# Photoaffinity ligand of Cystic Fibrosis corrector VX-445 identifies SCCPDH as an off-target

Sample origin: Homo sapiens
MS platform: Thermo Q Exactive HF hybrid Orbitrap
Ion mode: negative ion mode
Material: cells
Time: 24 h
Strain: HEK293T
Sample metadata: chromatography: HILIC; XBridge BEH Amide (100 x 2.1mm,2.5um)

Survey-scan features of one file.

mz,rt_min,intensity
188.998,4.00,4.1e4
186.998,4.00,3.9e4
191.013,4.00,3.1e4
255.026,4.00,2.9e4
236.999,4.00,2.7e4
369.035,4.00,2.6e4
171.007,4.00,2.3e4
230.988,4.00,2.3e4
139.984,4.01,2.1e5
213.148,4.01,1.9e5
107.025,4.01,5.4e4
269.006,4.01,2.9e4
182.987,4.01,2.5e4
208.072,4.01,6.2e4
144.102,4.01,4.5e4
214.033,4.01,4.3e4
73.029,4.01,3.8e4
188.092,4.01,2.7e4
132.990,4.01,2.5e4
109.040,4.01,2.3e4
258.060,4.02,2.3e4
192.928,4.03,4.5e4
162.998,4.03,4.0e4
144.991,4.03,8.8e4
301.012,4.03,3.3e4
190.928,4.04,1.1e5
106.041,4.04,1.0e5
83.025,4.04,3.3e4
164.996,4.04,2.7e4
337.029,4.05,4.0e4
162.982,4.05,3.5e4
281.136,4.05,2.3e4
102.957,4.06,2.2e4
146.923,4.07,3.5e4
212.998,4.08,2.5e4
254.990,4.09,3.1e4
146.965,4.11,5.6e4
165.076,4.13,2.5e4
407.037,4.14,5.5e4
106.041,4.14,5.2e4
235.926,4.16,5.4e4
99.926,4.16,3.8e4
116.928,4.16,1.9e5
100.933,4.16,1.3e5
171.946,4.16,5.1e4
115.920,4.16,4.7e4
144.923,4.16,4.3e4
469.781,4.16,3.1e4
339.049,4.18,2.0e5
189.040,4.18,5.1e4
361.094,4.18,4.3e4
383.076,4.19,3.4e4
334.058,4.19,9.8e4
566.117,4.20,4.1e4
633.101,4.20,5.4e4
542.134,4.21,2.6e4
544.135,4.21,8.2e4
565.113,4.22,1.7e5
815.202,4.22,4.1e4
837.184,4.22,3.9e4
385.055,4.22,3.7e4
416.992,4.22,2.5e4
859.166,4.22,2.5e4
271.071,4.22,2.2e4
432.131,4.23,5.0e4
160.061,4.25,1.8e5
136.862,4.25,4.4e4
623.072,4.25,3.3e4
187.861,4.26,4.8e4
189.858,4.26,3.0e4
431.903,4.26,2.9e4
433.900,4.26,2.4e4
106.041,4.26,7.4e4
261.088,4.26,2.6e4
104.025,4.26,2.2e4
329.020,4.27,8.5e4
601.090,4.27,5.0e4
315.833,4.27,4.8e4
317.830,4.27,3.6e4
193.815,4.27,2.2e5
386.979,4.27,3.0e4
92.928,4.28,1.6e5
579.108,4.29,2.2e5
581.105,4.29,7.6e4
215.886,4.29,5.1e4
215.868,4.29,4.8e4
401.068,4.29,2.5e4
181.837,4.29,1.5e5
195.806,4.29,4.4e4
168.077,4.29,3.3e4
195.814,4.30,1.6e5
200.805,4.30,1.0e5
213.889,4.30,6.8e4
163.846,4.30,5.3e4
580.112,4.30,5.2e4
161.849,4.30,4.9e4
217.865,4.30,3.8e4
364.997,4.30,3.5e4
199.810,4.30,3.3e4
149.045,4.30,2.8e4
179.840,4.30,1.8e5
209.833,4.30,1.2e5
129.866,4.30,4.1e4
203.844,4.30,3.3e4
183.834,4.31,5.0e4
123.877,4.31,3.0e4
254.997,4.31,2.4e4
127.869,4.31,2.2e5
306.041,4.31,7.8e4
270.065,4.32,1.9e5
118.000,4.32,7.2e4
267.074,4.32,6.7e4
199.035,4.32,3.9e4
199.799,4.32,3.6e4
162.834,4.32,2.6e4
168.835,4.32,2.5e4
139.019,4.32,1.5e5
78.959,4.32,3.8e4
261.892,4.32,3.7e4
197.038,4.32,3.4e4
299.866,4.32,3.3e4
102.019,4.32,2.3e4
196.811,4.32,2.3e5
195.815,4.32,6.0e4
310.039,4.33,7.2e4
297.869,4.33,3.2e4
193.908,4.33,2.9e4
136.862,4.34,7.2e4
172.842,4.34,6.2e4
195.805,4.34,4.5e4
381.019,4.34,3.4e4
297.065,4.34,2.9e4
123.901,4.34,2.3e4
128.035,4.34,3.1e4
303.050,4.35,2.8e4
201.040,4.35,2.6e4
387.079,4.35,3.3e4
223.839,4.35,3.2e4
134.864,4.36,2.0e5
267.010,4.36,5.8e4
134.865,4.36,1.1e5
195.805,4.36,6.3e4
168.836,4.36,4.8e4
229.134,4.36,4.4e4
169.833,4.36,3.3e4
334.997,4.36,3.3e4
455.014,4.36,2.3e4
159.844,4.36,2.2e5
202.997,4.36,4.0e4
179.910,4.36,2.2e4
134.894,4.37,2.0e5
155.865,4.37,1.3e5
162.834,4.37,5.0e4
252.994,4.37,4.9e4
167.836,4.37,3.3e4
302.991,4.37,3.1e4
413.026,4.37,3.0e4
249.019,4.37,2.5e4
163.839,4.37,2.0e5
136.862,4.37,8.6e4
138.859,4.37,2.5e4
213.880,4.37,2.4e4
230.988,4.37,2.3e4
351.102,4.38,8.4e4
197.802,4.38,7.7e4
226.049,4.38,4.8e4
192.076,4.38,4.2e4
373.011,4.38,4.0e4
333.800,4.38,3.7e4
257.826,4.38,3.1e4
259.823,4.38,3.0e4
123.876,4.38,2.5e4
102.056,4.39,6.1e4
285.001,4.39,5.9e4
162.834,4.39,5.3e4
399.010,4.39,3.6e4
288.908,4.39,3.1e4
483.009,4.39,2.6e4
122.886,4.39,2.5e4
363.029,4.39,2.3e4
172.957,4.39,3.6e4
168.835,4.39,3.2e4
185.006,4.39,2.8e4
212.927,4.39,2.8e4
136.891,4.39,8.2e4
297.823,4.39,3.0e4
167.836,4.39,2.8e4
180.859,4.39,2.8e4
169.833,4.39,2.8e4
150.041,4.40,1.1e5
136.891,4.40,7.2e4
349.013,4.40,4.3e4
333.018,4.40,3.1e4
487.020,4.40,2.4e4
220.988,4.40,4.8e4
210.930,4.40,4.2e4
473.004,4.40,2.5e4
170.833,4.41,7.3e4
187.072,4.41,7.1e4
208.934,4.41,1.4e5
174.953,4.41,3.7e4
337.029,4.41,3.1e4
142.972,4.41,2.7e4
286.912,4.42,4.5e4
157.862,4.42,3.1e4
154.947,4.42,2.7e4
166.833,4.42,2.1e5
340.683,4.42,1.1e5
524.300,4.42,8.3e4
186.018,4.42,3.1e4
431.016,4.42,3.0e4
136.862,4.43,8.8e4
168.836,4.43,5.5e4
344.678,4.43,3.4e4
455.014,4.43,2.8e4
320.998,4.43,2.6e4
417.001,4.43,2.5e4
176.836,4.43,2.3e4
213.871,4.43,2.3e4
519.027,4.43,2.3e4
134.894,4.43,2.3e5
235.003,4.43,5.8e4
317.007,4.43,5.2e4
306.704,4.43,3.9e4
367.003,4.43,3.6e4
285.814,4.43,2.9e4
153.868,4.43,2.1e5
260.816,4.43,5.9e4
304.707,4.43,5.1e4
173.842,4.43,2.5e4
171.845,4.43,2.2e4
342.680,4.44,7.8e4
197.813,4.44,6.8e4
100.933,4.44,5.3e4
335.797,4.44,4.0e4
210.931,4.44,3.9e4
154.868,4.44,3.3e4
139.870,4.44,2.7e4
140.975,4.44,2.6e4
134.894,4.44,2.0e5
315.833,4.44,7.4e4
338.686,4.44,5.9e4
174.839,4.44,5.5e4
211.874,4.44,3.4e4
135.894,4.44,3.3e4
299.016,4.45,3.9e4
128.891,4.45,2.8e4
217.013,4.45,2.3e4
174.946,4.45,4.4e4
331.022,4.45,3.0e4
219.845,4.46,2.4e5
256.822,4.46,1.6e5
137.873,4.46,4.1e4
177.844,4.46,3.3e4
286.996,4.46,2.6e4
220.853,4.46,2.3e4
302.710,4.46,3.1e4
346.056,4.46,2.6e4
451.003,4.46,2.5e4
253.827,4.47,1.6e5
317.830,4.47,5.9e4
191.816,4.47,5.3e4
499.004,4.47,2.2e4
221.842,4.47,1.5e5
132.946,4.47,1.1e5
371.015,4.47,2.5e4
379.003,4.47,2.3e4
258.819,4.48,1.7e5
261.813,4.48,1.2e5
172.830,4.48,4.8e4
170.829,4.48,3.7e4
78.959,4.48,1.2e5
166.017,4.48,1.1e5
136.862,4.48,8.5e4
195.805,4.48,6.4e4
160.838,4.48,4.4e4
134.943,4.48,4.3e4
84.009,4.48,2.2e4
384.994,4.48,2.2e4
471.009,4.49,2.3e4
496.268,4.49,2.2e4
168.831,4.50,1.8e5
177.913,4.50,4.5e4
130.889,4.50,2.8e4
188.981,4.50,2.4e4
127.870,4.50,1.1e5
96.922,4.50,9.2e4
195.816,4.50,6.5e4
199.799,4.50,4.0e4
119.997,4.50,3.3e4
153.977,4.51,2.4e4
70.946,4.51,1.0e5
72.943,4.51,7.5e4
199.035,4.51,7.1e4
150.886,4.51,5.3e4
223.900,4.51,5.0e4
197.038,4.51,4.9e4
263.890,4.51,2.7e4
116.003,4.52,1.6e5
256.994,4.52,4.0e4
278.073,4.52,3.9e4
217.865,4.52,3.1e4
254.997,4.52,2.6e4
282.067,4.52,2.4e4
144.869,4.52,2.4e4
209.833,4.52,1.5e5
221.903,4.52,1.2e5
118.000,4.52,1.2e5
152.883,4.52,5.4e4
213.889,4.52,4.9e4
118.899,4.52,3.5e4
203.844,4.52,3.1e4
168.836,4.52,2.4e4
127.870,4.53,1.9e5
181.837,4.53,1.6e5
161.849,4.53,6.4e4
163.846,4.53,5.4e4
280.070,4.53,4.8e4
154.928,4.53,3.6e4
258.991,4.53,3.1e4
201.032,4.53,2.4e4
179.840,4.53,1.7e5
160.838,4.53,2.3e4
196.811,4.53,2.1e5
183.834,4.53,5.2e4
215.886,4.53,3.9e4
199.799,4.53,3.2e4
330.801,4.53,2.4e4
199.800,4.54,2.3e4
215.868,4.54,5.0e4
441.681,4.54,3.7e4
443.678,4.55,2.9e4
469.713,4.55,2.7e4
467.716,4.55,2.5e4
439.684,4.56,4.6e4
268.801,4.57,2.3e4
597.306,4.58,3.4e4
91.030,4.58,2.2e4
315.833,4.59,7.1e4
119.946,4.59,2.6e4
146.923,4.59,2.3e4
189.858,4.60,4.7e4
146.938,4.60,3.5e4
187.861,4.61,8.3e4
102.957,4.61,4.1e4
141.867,4.61,2.7e4
132.867,4.61,2.3e5
126.880,4.62,3.4e4
157.011,4.62,2.9e4
136.862,4.65,7.2e4
106.041,4.65,4.3e4
267.997,4.65,2.9e4
246.015,4.66,3.2e4
287.982,4.66,2.4e4
278.026,4.66,4.4e4
421.085,4.67,3.5e4
210.038,4.67,5.5e4
399.102,4.67,3.4e4
102.056,4.68,2.5e4
144.066,4.68,7.9e4
170.045,4.68,4.9e4
182.991,4.69,4.0e4
256.044,4.69,3.2e4
128.035,4.70,1.5e5
231.015,4.70,2.5e4
599.322,4.71,2.2e5
71.014,4.71,2.6e4
597.306,4.74,4.8e4
271.062,4.75,1.3e5
223.000,4.77,2.4e4
342.076,4.78,3.4e4
207.107,4.79,5.4e4
393.035,4.79,4.2e4
142.050,4.79,3.2e4
204.086,4.79,3.0e4
172.117,4.79,2.5e4
180.989,4.80,2.8e4
503.180,4.80,2.4e4
187.941,4.80,7.6e4
271.070,4.80,3.1e4
435.192,4.81,1.2e5
259.001,4.81,5.8e4
264.060,4.81,4.8e4
341.004,4.81,4.7e4
432.173,4.81,4.0e4
291.007,4.81,5.0e4
209.004,4.81,4.1e4
465.018,4.81,2.8e4
205.095,4.81,2.6e4
203.082,4.81,2.3e5
409.217,4.81,4.3e4
358.995,4.81,2.4e4
146.045,4.82,5.8e4
373.010,4.82,4.8e4
331.023,4.82,2.5e4
413.210,4.82,6.8e4
116.050,4.82,6.7e4
571.290,4.82,5.9e4
349.013,4.82,4.0e4
355.020,4.82,3.9e4
